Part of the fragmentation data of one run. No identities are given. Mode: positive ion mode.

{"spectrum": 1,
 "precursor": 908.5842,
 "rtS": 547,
 "mz_array": [97.103, 144.064, 162.076, 166.101, 237.225, 262.101, 264.178, 265.244, 312.262, 329.929, 339.286, 418.241, 575.499, 576.504, 576.603, 577.505, 702.809, 908.589],
 "intensity_array": [70, 77, 574, 89, 69, 75, 81, 73, 105, 69, 138, 80, 999, 481, 73, 192, 84, 135]}

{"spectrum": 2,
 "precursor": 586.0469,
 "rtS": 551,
 "mz_array": [120.076, 194.979, 199.058, 215.186, 269.996, 279.185, 282.283, 301.138, 351.255, 352.944, 393.971, 413.977, 453.301, 455.991, 494.012, 558.015, 584.537, 586.041],
 "intensity_array": [105, 110, 105, 107, 188, 123, 117, 213, 110, 112, 260, 134, 105, 247, 166, 999, 125, 330]}

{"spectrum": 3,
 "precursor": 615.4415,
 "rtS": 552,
 "mz_array": [223.062, 226.053, 247.207, 268.005, 283.054, 308.796, 313.204, 317.173, 320.079, 323.191, 327.229, 341.030, 356.069, 357.069, 359.024, 372.110, 540.020, 615.438],
 "intensity_array": [108, 80, 77, 76, 138, 90, 78, 76, 76, 82, 97, 136, 179, 200, 78, 77, 158, 999]}

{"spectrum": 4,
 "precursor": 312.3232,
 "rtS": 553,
 "mz_array": [105.070, 111.085, 112.110, 116.108, 130.118, 135.120, 149.026, 159.078, 173.095, 176.157, 193.112, 195.135, 199.147, 229.127, 239.102, 284.283, 310.307, 312.323],
 "intensity_array": [70, 67, 59, 55, 58, 56, 66, 59, 54, 63, 64, 67, 67, 66, 56, 54, 172, 999]}

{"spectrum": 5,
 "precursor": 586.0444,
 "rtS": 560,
 "mz_array": [125.992, 143.997, 145.120, 171.160, 185.954, 243.117, 259.139, 265.938, 293.203, 393.963, 413.976, 455.977, 475.988, 495.988, 558.017, 583.350, 584.356, 586.042],
 "intensity_array": [159, 139, 127, 119, 119, 141, 151, 119, 151, 286, 149, 270, 159, 161, 999, 123, 189, 628]}

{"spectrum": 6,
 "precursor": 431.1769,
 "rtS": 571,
 "mz_array": [95.089, 116.072, 125.058, 162.088, 209.155, 232.064, 260.087, 269.186, 300.260, 306.165, 399.115, 401.413, 413.979, 415.152, 416.152, 417.154, 429.311, 431.176],
 "intensity_array": [58, 38, 47, 36, 38, 41, 45, 37, 39, 39, 37, 38, 49, 87, 116, 74, 58, 999]}

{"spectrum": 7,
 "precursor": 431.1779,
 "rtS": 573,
 "mz_array": [123.081, 123.112, 159.073, 175.014, 193.101, 194.995, 213.132, 245.136, 267.098, 271.199, 328.263, 364.965, 401.130, 415.144, 416.147, 428.301, 429.320, 431.176],
 "intensity_array": [91, 75, 77, 80, 93, 75, 82, 86, 131, 75, 87, 80, 122, 124, 100, 80, 102, 999]}

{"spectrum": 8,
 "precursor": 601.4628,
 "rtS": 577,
 "mz_array": [150.054, 184.059, 199.147, 203.099, 207.065, 227.130, 252.122, 299.128, 301.139, 306.019, 307.986, 475.982, 482.273, 558.017, 586.183, 598.588, 599.443, 601.462],
 "intensity_array": [11, 11, 11, 11, 12, 16, 12, 12, 14, 12, 13, 13, 12, 20, 11, 13, 16, 999]}

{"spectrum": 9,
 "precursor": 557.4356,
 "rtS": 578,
 "mz_array": [126.055, 144.065, 152.064, 178.171, 180.068, 186.073, 200.099, 208.985, 209.120, 212.152, 236.163, 245.108, 327.223, 334.123, 414.274, 466.085, 535.829, 557.436],
 "intensity_array": [8, 8, 9, 10, 7, 9, 8, 7, 8, 8, 8, 8, 8, 7, 8, 8, 8, 999]}

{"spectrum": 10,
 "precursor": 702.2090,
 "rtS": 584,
 "mz_array": [223.062, 224.064, 225.043, 266.996, 285.008, 299.059, 300.061, 355.067, 356.068, 357.068, 359.026, 360.026, 361.024, 372.099, 373.092, 561.486, 562.491, 563.499],
 "intensity_array": [611, 165, 306, 261, 365, 665, 209, 999, 580, 172, 396, 251, 238, 165, 168, 667, 169, 324]}

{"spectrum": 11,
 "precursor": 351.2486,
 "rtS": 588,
 "mz_array": [83.085, 98.070, 102.090, 116.110, 122.057, 130.136, 133.102, 155.957, 169.106, 173.139, 177.156, 186.049, 211.126, 225.097, 281.265, 284.295, 306.248, 349.194],
 "intensity_array": [401, 421, 496, 469, 408, 578, 482, 408, 496, 469, 435, 489, 435, 449, 537, 999, 408, 707]}

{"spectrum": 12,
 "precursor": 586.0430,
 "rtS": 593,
 "mz_array": [122.992, 148.963, 166.101, 168.004, 227.979, 236.989, 318.973, 329.968, 334.952, 393.966, 455.983, 475.985, 527.356, 539.429, 545.252, 558.016, 559.021, 586.042],
 "intensity_array": [78, 84, 130, 85, 83, 85, 78, 160, 95, 125, 101, 201, 83, 78, 79, 999, 210, 328]}

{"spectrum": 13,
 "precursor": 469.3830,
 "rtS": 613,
 "mz_array": [90.054, 109.102, 124.086, 166.047, 220.980, 245.223, 273.229, 285.813, 312.194, 322.244, 329.215, 341.254, 345.349, 355.196, 368.124, 431.352, 458.193, 469.384],
 "intensity_array": [77, 80, 75, 73, 76, 84, 76, 69, 86, 72, 70, 79, 70, 80, 72, 71, 87, 999]}

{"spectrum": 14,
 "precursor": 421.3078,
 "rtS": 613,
 "mz_array": [103.051, 135.115, 146.982, 170.090, 183.051, 213.074, 221.050, 254.134, 309.183, 310.187, 321.139, 352.437, 365.246, 366.251, 366.310, 367.244, 419.278, 421.307],
 "intensity_array": [22, 21, 32, 21, 22, 21, 31, 22, 75, 38, 31, 21, 235, 79, 24, 28, 27, 999]}

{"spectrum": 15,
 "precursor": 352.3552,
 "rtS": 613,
 "mz_array": [85.081, 93.068, 107.068, 112.080, 122.064, 125.069, 140.070, 181.077, 261.101, 268.209, 280.302, 284.292, 290.199, 306.255, 308.123, 312.318, 350.132, 352.354],
 "intensity_array": [91, 95, 109, 118, 100, 97, 121, 101, 94, 121, 105, 148, 100, 106, 92, 152, 98, 999]}

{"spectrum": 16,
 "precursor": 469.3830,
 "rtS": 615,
 "mz_array": [125.129, 133.090, 170.059, 190.899, 217.209, 219.173, 222.173, 231.138, 247.076, 285.286, 291.263, 302.081, 323.227, 328.083, 389.951, 399.186, 467.245, 469.383],
 "intensity_array": [56, 74, 67, 59, 53, 60, 73, 55, 70, 64, 54, 59, 53, 59, 53, 54, 56, 999]}

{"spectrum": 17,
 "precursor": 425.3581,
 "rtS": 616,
 "mz_array": [82.066, 95.085, 97.096, 105.070, 116.078, 123.034, 124.040, 124.091, 173.134, 179.996, 202.214, 203.023, 211.117, 228.267, 235.096, 237.105, 423.317, 425.360],
 "intensity_array": [110, 126, 156, 126, 106, 103, 120, 126, 100, 106, 98, 106, 103, 116, 116, 134, 199, 999]}

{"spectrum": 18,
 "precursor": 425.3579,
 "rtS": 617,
 "mz_array": [131.004, 137.131, 161.060, 165.164, 172.123, 181.959, 200.026, 200.122, 212.060, 216.927, 229.085, 245.055, 301.135, 341.206, 365.367, 378.276, 422.300, 425.356],
 "intensity_array": [88, 83, 81, 82, 92, 91, 81, 92, 73, 86, 81, 74, 78, 72, 73, 74, 77, 999]}

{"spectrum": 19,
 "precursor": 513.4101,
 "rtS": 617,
 "mz_array": [121.069, 145.097, 151.073, 181.956, 185.940, 193.046, 239.157, 271.111, 273.979, 305.254, 307.136, 318.788, 324.145, 326.814, 327.218, 336.796, 511.379, 513.410],
 "intensity_array": [86, 55, 63, 54, 64, 69, 66, 55, 57, 70, 54, 55, 57, 54, 60, 61, 115, 999]}

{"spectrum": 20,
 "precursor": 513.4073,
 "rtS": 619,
 "mz_array": [124.088, 130.082, 136.062, 163.089, 217.170, 228.033, 273.101, 286.163, 291.816, 314.266, 327.216, 347.224, 349.859, 356.171, 365.212, 469.329, 490.841, 513.410],
 "intensity_array": [67, 53, 54, 49, 61, 53, 63, 51, 56, 51, 74, 53, 50, 66, 51, 81, 70, 999]}

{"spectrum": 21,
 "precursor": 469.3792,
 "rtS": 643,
 "mz_array": [104.976, 124.089, 164.999, 178.992, 187.008, 189.002, 197.061, 199.001, 211.140, 216.103, 225.048, 235.142, 237.050, 259.101, 287.171, 339.181, 421.255, 469.383],
 "intensity_array": [69, 61, 61, 75, 70, 64, 62, 66, 65, 71, 62, 64, 71, 62, 125, 71, 62, 999]}

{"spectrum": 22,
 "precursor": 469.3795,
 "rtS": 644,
 "mz_array": [104.969, 114.097, 158.114, 178.124, 199.036, 200.896, 211.034, 233.119, 239.158, 253.080, 255.149, 287.174, 287.251, 321.307, 413.810, 466.753, 467.409, 469.383],
 "intensity_array": [88, 63, 54, 52, 70, 59, 59, 54, 54, 52, 54, 156, 53, 55, 63, 59, 81, 999]}

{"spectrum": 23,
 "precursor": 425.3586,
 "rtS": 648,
 "mz_array": [140.001, 153.019, 158.996, 167.997, 169.034, 170.994, 173.005, 174.993, 184.984, 185.010, 187.005, 189.005, 194.000, 198.995, 201.018, 277.117, 360.217, 425.358],
 "intensity_array": [131, 145, 245, 173, 145, 101, 108, 149, 231, 153, 175, 282, 188, 135, 201, 99, 121, 999]}

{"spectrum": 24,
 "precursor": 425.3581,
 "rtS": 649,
 "mz_array": [96.961, 117.960, 126.967, 140.979, 153.022, 162.984, 172.995, 174.992, 176.983, 181.047, 185.012, 186.978, 189.006, 209.081, 223.027, 231.054, 359.210, 425.358],
 "intensity_array": [127, 156, 135, 127, 158, 140, 135, 173, 152, 150, 140, 136, 343, 133, 129, 155, 194, 999]}

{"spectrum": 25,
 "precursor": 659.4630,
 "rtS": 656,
 "mz_array": [85.075, 160.992, 198.991, 211.158, 212.199, 214.097, 231.172, 233.104, 292.238, 319.137, 321.242, 376.979, 383.121, 399.926, 419.258, 477.150, 491.271, 659.462],
 "intensity_array": [56, 39, 35, 38, 46, 36, 35, 37, 37, 35, 38, 35, 35, 39, 194, 36, 50, 999]}

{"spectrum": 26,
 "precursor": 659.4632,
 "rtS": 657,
 "mz_array": [133.086, 183.124, 190.904, 211.147, 218.077, 247.207, 293.204, 297.203, 325.066, 349.246, 353.199, 365.102, 373.225, 419.264, 491.379, 551.323, 617.434, 659.462],
 "intensity_array": [241, 154, 147, 180, 142, 137, 168, 151, 154, 142, 137, 180, 154, 137, 147, 151, 170, 999]}

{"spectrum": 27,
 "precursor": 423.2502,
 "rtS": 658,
 "mz_array": [145.014, 153.020, 155.001, 158.997, 160.989, 170.997, 173.011, 174.989, 181.058, 185.011, 191.008, 193.049, 195.063, 203.018, 341.194, 359.207, 377.221, 421.238],
 "intensity_array": [918, 603, 533, 477, 563, 811, 953, 847, 522, 948, 639, 451, 796, 664, 619, 446, 512, 999]}

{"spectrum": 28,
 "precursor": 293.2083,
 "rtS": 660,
 "mz_array": [76.934, 80.930, 100.897, 109.067, 115.943, 115.964, 117.959, 128.972, 131.089, 133.975, 167.122, 185.971, 191.888, 197.097, 229.962, 237.841, 247.965, 249.878],
 "intensity_array": [120, 95, 84, 107, 88, 999, 631, 100, 97, 176, 97, 97, 88, 117, 117, 107, 249, 85]}

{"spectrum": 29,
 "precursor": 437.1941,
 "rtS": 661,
 "mz_array": [116.974, 121.100, 145.150, 173.013, 174.994, 179.037, 189.005, 213.086, 217.142, 225.048, 229.019, 267.128, 268.116, 315.194, 349.180, 373.187, 435.316, 437.191],
 "intensity_array": [188, 135, 118, 180, 202, 113, 111, 131, 128, 120, 111, 117, 122, 113, 146, 193, 137, 999]}

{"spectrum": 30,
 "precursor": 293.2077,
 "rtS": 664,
 "mz_array": [97.065, 115.964, 116.973, 117.959, 119.955, 121.071, 132.092, 133.974, 135.970, 137.073, 143.081, 158.963, 159.985, 192.103, 198.974, 231.943, 249.962, 275.172],
 "intensity_array": [99, 999, 239, 929, 180, 83, 78, 214, 95, 81, 106, 85, 78, 78, 85, 127, 160, 78]}

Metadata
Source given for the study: environmental samples
MS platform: maXis
Preparation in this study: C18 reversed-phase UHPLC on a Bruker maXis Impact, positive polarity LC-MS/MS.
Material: bacterial isolate
Setting: cave
Project: Cave Bacteria Metabolic Profiling
Accession: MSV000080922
